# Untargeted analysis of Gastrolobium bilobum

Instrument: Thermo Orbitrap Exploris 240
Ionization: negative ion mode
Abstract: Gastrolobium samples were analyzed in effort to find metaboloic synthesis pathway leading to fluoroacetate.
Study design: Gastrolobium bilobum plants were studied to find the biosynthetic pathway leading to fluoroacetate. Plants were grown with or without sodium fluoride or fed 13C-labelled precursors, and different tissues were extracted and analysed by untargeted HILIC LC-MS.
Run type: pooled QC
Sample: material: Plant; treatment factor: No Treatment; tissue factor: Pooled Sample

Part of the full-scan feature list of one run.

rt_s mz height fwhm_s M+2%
71 245.9385 4.2e4 4 -
71 160.9623 3.3e4 5 -
71 187.0975 3.3e4 3 -
71 203.9290 6.7e4 5 -
71 458.1521 4.3e4 2 -
71 165.9994 2.9e4 3 -
71 127.0012 4.8e4 6 -
71 113.9415 4.4e4 4 -
71 159.9391 4.0e4 5 -
71 157.9008 3.0e4 2 -
72 551.2708 1.1e5 2 -
72 170.9911 9.1e4 5 -
72 489.1979 8.3e4 3 -
72 316.9094 3.8e4 9 -
72 242.9215 3.5e4 1 -
72 345.9634 3.4e4 6 -
72 116.9285 3.6e5 6 -
72 201.9061 6.7e4 7 -
72 568.2608 5.2e4 2 -
72 163.0612 4.2e4 8 -
72 506.1878 3.4e4 2 -
72 137.8918 3.2e4 3 -
72 272.0259 1.8e5 8 -
72 161.0819 1.4e5 4 -
72 364.0886 5.3e4 3 -
72 439.1821 5.1e4 2 -
72 359.1116 1.6e5 2 -
72 242.0517 9.8e4 3 -
72 283.0671 7.3e4 2 -
72 179.0561 5.5e4 3 -
72 391.9927 4.2e4 2 -
72 212.9109 3.7e4 6 -
72 112.0404 3.2e4 2 -
72 132.9002 3.0e4 5 -
73 323.0233 6.9e4 6 -
73 68.0142 6.6e4 5 -
73 345.9870 5.7e4 2 -
73 293.0491 4.3e4 3 -
73 245.9842 4.1e4 14 -
73 331.9479 3.6e4 7 -
73 360.0549 4.0e5 3 -
73 410.0513 7.3e4 3 -
73 420.0786 7.2e4 2 -
73 505.1564 6.0e4 7 -
73 436.0734 5.2e4 3 -
73 164.0717 4.8e4 4 -
73 394.1354 3.8e4 2 -
73 386.9899 3.6e4 2 -
73 321.0828 3.3e4 6 -
73 335.0987 3.2e4 3 -
73 363.9977 9.9e4 3 -
73 208.0616 7.3e4 4 -
73 336.0938 7.0e4 3 -
73 376.0287 4.0e4 2 -
73 215.0328 3.9e4 3 -
73 233.9722 3.6e4 2 -
73 438.1273 3.2e4 3 -
73 199.9416 3.2e4 1 -
73 245.0070 1.0e5 6 -
73 448.1541 9.6e4 3 -
73 383.0830 3.3e4 4 -
73 168.9894 3.1e4 6 -
74 102.9568 6.0e4 6 -
74 364.1249 4.3e4 3 -
74 273.9815 3.7e4 3 -
74 189.0041 2.3e5 3 -
74 343.0096 6.0e4 5 -
74 465.1442 5.0e4 3 -
74 197.0429 3.3e4 7 -
74 99.0087 4.8e5 3 -
74 224.0048 3.2e5 4 -
74 214.9964 2.5e5 5 -
74 288.9294 9.8e4 4 -
74 68.9958 6.8e4 12 -
74 237.0083 6.7e4 8 -
74 295.0218 5.7e4 2 -
74 304.0301 5.0e4 4 -
74 417.1532 4.7e4 2 -
74 188.9498 4.7e4 5 -
74 362.1093 4.4e4 3 -
74 379.0997 3.2e4 1 -
74 256.9914 3.2e4 3 -
75 427.1820 1.5e5 2 -
75 444.1721 9.9e4 2 -
75 280.0310 6.8e4 10 -
75 308.9557 4.7e4 6 -
75 248.9606 4.6e4 4 -
75 233.9361 3.3e4 5 -
75 281.0514 1.6e5 5 -
75 229.9971 1.3e5 8 -
75 216.9934 8.5e4 5 -
75 490.1572 6.1e4 1 -
75 327.0934 5.6e4 5 -
75 196.9859 4.3e4 5 -
75 192.0230 4.0e4 5 -
75 82.9719 3.2e4 8 -
75 480.1222 3.1e4 2 -
75 273.8911 2.9e4 2 -
75 242.0154 4.5e5 5 -
75 353.1090 3.7e5 2 -
